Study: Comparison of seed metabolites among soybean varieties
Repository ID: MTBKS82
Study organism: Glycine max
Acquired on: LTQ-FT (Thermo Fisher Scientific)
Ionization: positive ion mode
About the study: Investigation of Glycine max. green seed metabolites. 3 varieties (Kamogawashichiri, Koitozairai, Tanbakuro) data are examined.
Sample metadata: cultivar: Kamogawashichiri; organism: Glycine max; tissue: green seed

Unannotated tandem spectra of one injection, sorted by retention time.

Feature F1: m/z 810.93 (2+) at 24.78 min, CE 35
308.33:3 421.42:2 439.18:2 456.41:2 556.30:1 665.88:8 666.60:14 680.07:59 681.04:11 722.72:17 723.67:3 727.27:2 728.05:4 728.99:2 736.61:100 737.62:17 780.41:2 788.08:12 789.07:7 790.71:1 792.89:2 793.66:7 794.44:2 988.53:3 994.45:5 995.56:3 1065.51:6 1066.51:4 1067.49:1 1164.51:16 1165.56:10 1166.66:3 1221.67:9 1222.68:4 1223.66:2 1358.65:1

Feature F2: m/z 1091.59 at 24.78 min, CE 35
351.24:3 355.58:2 363.61:2 365.54:3 383.31:3 405.53:10 423.39:70 441.36:38 470.91:2 501.07:2 519.55:4 537.20:5 555.22:8 571.29:3 573.24:43 574.47:3 581.46:100 599.45:92 600.44:3 623.40:3 677.43:4 695.31:2 699.19:5 713.43:10 731.18:44 749.02:28 753.11:4 753.73:2 767.02:4 929.32:23 943.25:2 958.05:3 966.63:18 973.61:5 1009.97:6 1060.30:3

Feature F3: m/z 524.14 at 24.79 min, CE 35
151.07:7 184.11:5 321.11:9 338.57:2 339.17:7 367.20:9 385.05:3 428.91:2 446.52:1 447.23:4 487.88:7 488.84:59 489.98:3 504.38:3 505.95:12 506.72:100

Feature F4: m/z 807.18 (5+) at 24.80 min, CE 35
758.05:2 764.56:3 778.57:1 783.77:1 787.48:8 788.34:2 792.62:2 900.87:1 930.07:1 941.26:1 944.07:1 947.31:3 951.36:3 955.61:3 956.28:1 959.49:1 960.36:2 961.45:3 962.60:2 966.37:5 967.23:3 968.89:3 969.92:4 972.14:29 972.90:16 976.14:22 976.86:19 977.60:5 979.65:3 980.77:7 983.74:21 984.44:100 985.42:6 986.42:2

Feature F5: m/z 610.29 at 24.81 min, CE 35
174.09:2 192.24:2 195.18:13 196.20:2 224.31:3 236.07:11 242.26:1 336.30:1 337.21:1 348.33:2 353.28:1 365.23:13 366.31:4 368.22:8 369.35:3 380.35:1 381.27:2 395.29:3 396.61:11 397.29:97 398.34:23 399.32:3 404.21:2 413.40:1 434.30:3 436.22:13 437.28:2 448.26:100 449.26:23 450.27:5 577.32:23 578.39:11 579.46:3 591.34:2 592.28:4 593.41:1

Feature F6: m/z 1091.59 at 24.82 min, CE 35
325.00:2 339.06:3 351.32:3 365.33:6 379.08:3 405.35:15 411.34:4 423.34:83 441.29:30 459.24:3 483.16:2 500.70:4 519.61:2 537.41:3 555.28:31 556.16:2 573.17:48 581.37:100 591.01:2 597.39:2 599.24:82 600.22:2 617.45:3 623.40:2 641.36:5 677.32:7 695.36:6 713.34:13 730.46:3 731.39:56 748.33:7 749.07:20 766.85:4 767.46:3 910.36:2 929.13:35

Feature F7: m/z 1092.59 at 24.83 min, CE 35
320.93:3 339.12:4 365.42:6 383.37:3 405.41:15 406.54:6 421.73:3 423.40:89 424.38:15 441.40:21 442.52:5 500.97:4 537.41:4 555.36:31 556.44:4 573.14:50 574.32:8 581.32:100 582.39:24 590.51:3 599.28:90 600.26:21 695.38:4 696.36:3 713.38:15 730.52:5 731.32:48 732.30:14 748.40:7 749.04:38 749.96:7 767.07:4 929.13:29 930.11:11 966.38:9 1009.11:3

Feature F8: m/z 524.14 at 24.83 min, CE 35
151.07:5 183.97:6 321.08:14 338.36:1 339.03:9 367.10:11 384.99:3 428.91:2 447.04:5 487.89:9 488.90:92 490.03:4 504.30:3 506.14:32 506.80:100 507.70:6

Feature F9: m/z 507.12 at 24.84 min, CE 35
151.10:19 177.29:1 231.18:2 239.26:1 257.10:100 258.16:30 259.18:3 299.21:2 310.97:1 321.18:25 323.11:1 338.99:5 365.04:1 367.16:22 385.15:4 394.97:3 395.99:2 397.04:1 419.19:1 428.69:2 429.29:1 446.92:5 487.24:3 488.88:82

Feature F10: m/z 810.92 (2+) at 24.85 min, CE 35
308.26:3 421.48:2 456.34:3 538.47:2 539.39:2 609.51:2 658.22:2 665.82:10 666.69:9 679.83:30 680.62:34 681.59:2 722.35:10 723.25:8 728.10:7 736.67:100 737.58:27 738.57:3 780.30:2 788.08:16 789.01:7 793.24:6 794.09:4 994.28:4 995.49:4 1065.56:6 1066.55:6 1067.59:2 1136.72:2 1164.64:18 1165.64:12 1166.78:3 1221.67:8 1222.64:4 1223.51:2 1359.72:2

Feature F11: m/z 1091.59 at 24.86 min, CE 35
320.87:1 339.06:3 351.29:3 363.53:2 364.86:2 365.49:5 405.40:19 406.87:2 421.29:3 423.46:100 425.45:2 441.28:26 500.85:5 501.55:2 519.39:2 537.49:5 554.75:6 555.39:19 573.25:43 581.37:88 590.24:1 590.89:2 597.47:2 599.32:94 617.30:2 641.68:2 677.31:2 695.32:6 713.36:12 731.20:54 748.94:31 752.98:1 767.11:3 910.94:2 915.05:2 929.12:27

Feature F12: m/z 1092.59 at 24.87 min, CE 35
338.96:3 351.23:4 365.28:6 393.47:2 405.30:20 406.42:3 423.42:96 424.46:14 441.42:28 442.49:4 500.89:7 537.59:4 555.31:22 556.26:6 573.24:52 574.27:9 581.32:100 582.34:25 590.43:5 598.65:10 599.41:74 600.45:17 677.33:5 695.55:6 713.36:16 714.59:3 731.21:58 732.31:11 748.54:16 749.18:27 749.98:9 766.48:3 767.10:4 929.11:29 930.16:9 966.38:10

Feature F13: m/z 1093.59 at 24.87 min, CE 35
339.02:3 393.31:3 405.42:20 406.38:7 423.37:100 424.42:36 441.33:26 442.28:10 482.87:4 500.95:7 537.31:4 555.38:24 556.49:10 573.14:48 574.21:17 581.39:100 582.38:39 583.48:7 598.71:8 599.33:77 600.37:28 601.53:4 617.09:4 641.14:4 695.33:5 713.41:13 714.45:6 731.30:56 732.38:21 749.01:51 750.05:15 766.77:8 929.10:37 930.18:17 966.26:9 967.08:6

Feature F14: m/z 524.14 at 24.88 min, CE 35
151.11:5 184.19:8 321.05:13 338.46:2 339.13:10 367.16:12 385.13:2 428.91:3 447.09:6 487.22:3 488.04:7 488.86:78 504.49:3 506.09:20 506.76:100 507.67:2

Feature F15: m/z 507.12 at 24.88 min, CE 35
151.09:14 255.24:1 257.11:100 258.14:29 259.24:4 321.14:19 338.59:2 339.26:5 367.16:15 385.04:5 419.11:5 428.43:1 429.19:2 447.12:4 488.23:10 489.01:52

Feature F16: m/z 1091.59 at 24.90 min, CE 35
325.12:2 333.30:1 339.17:2 351.18:2 363.41:3 365.44:4 405.46:26 407.43:3 411.52:1 421.38:2 423.37:85 439.36:2 441.44:21 482.94:3 501.08:1 502.13:2 519.45:2 537.44:3 543.18:1 555.37:16 563.36:3 573.20:41 581.44:100 590.67:2 599.31:69 599.94:1 617.36:2 641.45:2 677.46:4 695.52:4 713.38:12 731.25:38 748.94:27 766.95:7 911.21:1 929.07:17

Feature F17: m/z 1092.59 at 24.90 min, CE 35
365.38:6 405.45:19 406.47:6 407.30:2 421.38:2 423.36:93 424.35:18 441.31:22 482.91:5 500.95:6 537.41:4 555.28:22 556.58:6 573.12:51 574.29:8 580.81:8 581.42:100 582.42:32 590.94:2 599.27:84 600.42:17 617.06:3 677.41:3 695.28:6 696.39:3 713.37:12 714.49:4 731.25:43 732.30:15 748.93:39 750.13:7 766.89:9 915.49:3 929.15:31 930.23:6 966.27:6

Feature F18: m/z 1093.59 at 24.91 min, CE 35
363.42:3 365.38:4 404.78:3 405.45:16 406.52:9 423.35:97 424.42:29 441.31:26 442.44:8 482.91:3 500.96:4 537.46:5 555.28:26 556.53:7 573.11:38 574.15:13 581.40:100 582.38:43 583.44:3 599.23:84 600.35:38 601.42:6 713.39:9 714.42:5 731.33:56 732.37:19 733.42:4 748.81:39 749.94:16 766.97:8 910.73:3 914.99:3 929.03:32 930.18:12 931.09:4 966.51:15

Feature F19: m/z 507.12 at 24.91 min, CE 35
151.05:6 231.02:1 257.11:100 258.11:23 259.15:4 321.11:11 339.00:3 367.09:8 385.12:8 419.06:6 420.19:1 461.23:1 487.11:2 488.12:4 489.05:29

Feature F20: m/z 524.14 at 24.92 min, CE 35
151.06:6 184.20:5 321.15:12 338.31:2 339.08:9 367.18:9 385.11:3 428.97:2 447.18:5 486.94:1 487.98:6 488.83:71 504.56:3 506.04:15 506.72:100 507.81:2

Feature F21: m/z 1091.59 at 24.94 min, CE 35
320.90:3 327.31:1 337.56:1 349.46:1 365.31:7 403.42:2 405.43:23 407.36:2 423.38:81 425.22:1 441.23:28 445.63:1 465.51:1 482.94:1 500.76:3 519.40:2 537.27:3 554.70:3 555.40:16 557.36:1 573.20:29 579.53:2 581.35:95 590.35:1 599.39:100 617.10:4 677.58:2 695.39:6 713.26:8 731.18:31 748.31:6 749.06:24 752.92:2 767.00:3 778.97:1 929.24:26

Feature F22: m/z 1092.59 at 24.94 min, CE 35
365.26:5 366.45:2 405.37:23 406.41:7 407.42:2 423.36:97 424.44:20 441.31:33 442.36:10 500.90:8 555.30:16 556.55:5 572.50:2 573.19:25 574.26:6 581.35:97 582.42:30 590.74:2 597.36:3 599.34:100 600.49:21 617.36:6 677.58:5 713.35:8 731.16:21 732.34:6 748.15:3 748.93:28 749.55:4 750.17:9 752.91:3 767.09:8 768.00:4 929.10:25 930.13:8 966.16:3

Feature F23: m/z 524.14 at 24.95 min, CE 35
151.04:5 184.14:7 310.81:1 321.20:11 338.14:3 339.13:11 367.20:8 385.05:2 428.99:1 446.91:3 487.43:2 488.03:5 488.88:71 489.97:3 504.46:2 505.86:12 506.75:100 508.01:1

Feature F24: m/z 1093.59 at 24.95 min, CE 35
321.09:3 339.13:3 365.47:3 405.32:18 406.41:4 423.34:100 424.50:28 425.48:3 441.28:27 442.35:11 500.92:4 555.26:12 556.28:6 572.63:2 573.27:14 574.34:4 581.29:95 582.39:34 583.44:5 599.28:95 600.34:36 601.45:3 617.08:5 618.25:2 713.32:7 714.43:4 731.27:22 732.49:7 748.27:5 748.98:35 750.04:8 766.99:11 929.11:32 930.13:14 966.41:17 967.29:3

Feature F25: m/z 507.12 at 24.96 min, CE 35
147.08:2 151.20:2 239.16:1 257.15:100 258.14:20 259.18:2 321.06:3 367.20:2 385.06:6 386.02:1 419.04:7 420.02:3 487.24:1 488.44:3 489.10:6

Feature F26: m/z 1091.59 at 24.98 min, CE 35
321.39:2 339.08:1 351.27:2 365.35:4 377.58:1 393.15:1 403.39:2 405.44:19 407.41:3 419.32:1 421.43:1 423.44:79 427.37:1 433.44:1 441.32:27 500.99:2 519.47:2 537.22:4 554.91:6 555.56:5 573.13:6 580.79:6 581.44:74 597.58:2 599.27:100 617.23:5 695.19:3 713.29:4 731.13:6 748.64:18 749.30:8 766.98:3 779.31:3 929.08:24

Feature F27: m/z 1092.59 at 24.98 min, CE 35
338.89:4 365.29:4 393.58:2 404.90:3 405.51:19 406.44:4 423.35:85 424.41:20 441.27:27 442.14:6 500.74:3 537.39:3 555.18:12 563.40:2 573.20:8 574.35:2 581.38:83 582.49:25 590.67:3 598.02:2 599.35:100 600.42:17 617.02:3 695.34:3 713.40:4 714.43:2 731.24:11 732.27:4 748.80:26 749.96:4 752.88:3 766.69:4 767.44:2 929.12:23 930.30:11 966.49:2

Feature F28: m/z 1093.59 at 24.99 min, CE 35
338.98:3 365.24:6 405.34:21 406.46:11 423.28:100 424.35:33 425.52:3 441.25:37 442.44:9 443.34:4 482.80:3 500.97:9 554.90:4 555.80:8 581.30:92 582.36:45 583.34:7 590.88:3 598.49:6 599.28:96 600.30:46 601.35:6 617.25:6 713.42:4 714.61:5 731.19:9 748.63:25 749.33:12 749.97:8 766.28:4 767.10:7 768.11:3 929.16:37 930.13:13 931.23:3 966.92:15

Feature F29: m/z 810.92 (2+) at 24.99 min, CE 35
308.32:6 421.33:2 439.20:3 533.54:3 538.39:3 609.28:3 657.76:3 666.14:31 667.01:8 671.15:4 680.12:92 681.10:22 682.63:3 722.68:26 723.48:5 727.75:8 728.62:5 736.45:100 737.12:82 738.07:10 787.91:18 788.68:13 792.98:8 793.66:12 994.53:5 995.55:5 1065.61:14 1066.59:8 1136.62:2 1164.60:35 1165.62:20 1166.61:7 1221.61:13 1222.66:12 1223.66:4 1358.51:2

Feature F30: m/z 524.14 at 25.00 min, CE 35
151.15:7 184.12:20 185.02:2 321.05:16 321.82:2 339.04:13 361.12:1 367.18:9 385.04:2 428.77:2 447.30:2 487.49:6 488.14:4 488.90:79 489.91:3 504.41:10 505.96:21 506.76:100 508.01:4

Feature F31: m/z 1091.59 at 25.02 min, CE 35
338.93:2 349.30:1 365.33:6 383.45:3 403.35:2 405.34:23 407.45:1 417.40:3 419.42:1 423.42:95 425.04:1 439.31:2 441.29:37 482.69:2 500.77:4 519.44:2 537.41:4 554.99:3 555.63:3 563.26:2 573.11:5 581.35:100 597.47:2 599.36:95 616.57:1 617.32:3 695.51:1 713.13:5 731.29:7 748.59:6 749.23:16 765.50:1 766.94:3 778.67:2 797.11:1 929.23:28

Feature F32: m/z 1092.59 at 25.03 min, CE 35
351.39:2 363.44:2 365.47:5 403.42:2 405.35:18 406.38:4 423.37:86 424.44:19 441.32:31 442.38:5 500.88:6 537.37:3 554.88:3 555.51:5 556.31:2 573.31:6 581.32:77 582.40:23 590.73:2 597.30:3 599.27:100 600.34:25 617.15:6 713.33:2 714.60:2 731.18:6 732.37:2 748.91:25 750.03:6 766.40:2 767.27:6 915.10:2 928.64:3 929.25:17 930.21:9 966.34:2

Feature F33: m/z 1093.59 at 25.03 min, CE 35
321.08:3 365.51:4 381.22:2 405.38:21 406.40:7 423.36:99 424.37:21 425.45:3 441.28:35 442.33:10 500.82:9 555.09:5 573.20:7 581.34:93 582.32:28 583.48:8 590.33:3 599.18:100 600.31:29 601.27:6 616.95:4 695.36:3 713.20:6 731.33:9 732.41:6 748.90:33 750.02:15 766.56:4 767.24:5 797.08:2 797.98:2 929.18:30 930.20:14 931.40:3 966.43:10 967.28:3

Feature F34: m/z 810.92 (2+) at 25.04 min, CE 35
308.35:3 439.15:2 456.17:2 533.94:1 538.41:2 657.92:2 665.85:10 666.59:10 671.56:2 672.56:1 679.10:2 680.11:57 680.98:9 681.67:4 722.67:15 723.62:4 727.71:5 728.56:3 736.60:100 737.60:18 788.19:17 789.24:3 792.91:5 793.69:8 994.59:4 995.59:2 1065.50:10 1066.47:3 1164.56:20 1165.60:12 1166.69:4 1167.63:1 1221.60:9 1222.63:4 1223.78:3 1358.69:1

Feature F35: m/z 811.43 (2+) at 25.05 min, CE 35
308.17:4 396.47:2 421.16:1 422.28:1 439.12:2 456.30:2 533.62:1 538.35:2 555.28:1 657.88:1 665.90:10 666.63:8 671.55:4 679.78:27 680.55:29 681.57:3 722.38:8 723.23:7 727.79:6 736.60:100 737.61:16 738.42:2 745.87:1 788.08:14 789.10:6 793.23:6 794.08:4 994.35:4 995.55:2 1065.52:10 1066.50:3 1164.62:18 1165.62:10 1166.61:3 1221.74:7 1222.73:4

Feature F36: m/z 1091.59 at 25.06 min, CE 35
308.97:3 320.94:2 349.39:2 379.27:2 403.51:3 405.52:24 423.50:78 439.52:3 440.72:4 441.44:21 442.49:2 457.94:2 469.43:2 483.10:2 537.43:3 539.36:4 555.40:10 563.66:4 573.14:5 581.29:81 582.05:4 599.34:100 617.36:6 695.35:3 713.37:4 714.08:2 731.36:14 748.73:17 749.43:8 752.76:2 762.98:2 928.14:2 929.15:26 930.29:3 965.91:6 981.59:4

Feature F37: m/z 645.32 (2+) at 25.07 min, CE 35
331.21:5 385.09:8 394.22:16 421.39:2 439.28:4 458.11:3 470.08:29 473.00:4 475.92:9 481.95:28 490.92:12 537.34:4 543.02:8 563.27:14 564.05:6 565.20:14 572.04:100 572.68:10 583.06:9 601.14:4 615.15:8 625.16:3 758.70:4 777.06:8 787.08:9 795.27:3 805.21:44 813.36:11 814.28:3 939.15:17 959.09:11 963.24:3 980.67:5 981.35:20 982.38:3 1085.12:3

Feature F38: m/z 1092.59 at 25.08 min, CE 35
338.89:4 363.29:6 365.48:3 375.60:4 403.51:4 405.39:20 406.50:5 412.51:3 423.47:98 424.44:16 441.21:43 442.54:9 500.49:3 501.40:4 537.35:6 545.56:3 555.29:15 556.29:4 573.21:12 574.04:5 581.40:94 582.46:36 598.50:6 599.32:100 600.27:29 600.99:3 703.52:4 714.58:3 731.31:18 732.54:4 748.87:34 749.82:5 801.90:3 837.81:3 929.32:25 967.21:4

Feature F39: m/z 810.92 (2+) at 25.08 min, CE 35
308.27:4 439.24:2 456.22:2 538.43:4 657.29:3 666.10:25 667.20:7 672.06:2 680.11:95 681.05:16 681.74:3 722.65:22 723.59:7 727.80:13 728.93:2 736.38:92 737.13:100 738.13:5 780.30:4 781.35:2 788.15:27 789.18:4 793.11:12 794.26:7 994.49:4 995.45:4 1065.53:13 1066.55:8 1067.56:3 1137.62:2 1164.61:27 1165.60:19 1166.61:7 1221.59:16 1222.64:11 1223.60:6

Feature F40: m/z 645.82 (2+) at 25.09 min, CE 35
308.91:3 331.25:4 379.68:3 380.53:2 385.18:5 394.06:7 394.73:2 403.03:2 457.50:3 458.22:3 470.05:9 470.79:4 473.20:4 476.01:4 482.25:38 491.03:3 543.11:7 563.04:3 564.08:10 565.21:6 572.20:100 583.24:3 601.18:3 615.37:2 777.14:2 787.13:6 788.24:2 805.19:23 806.31:4 813.23:7 939.17:10 940.27:6 959.14:6 981.08:19 982.21:7 1085.17:5
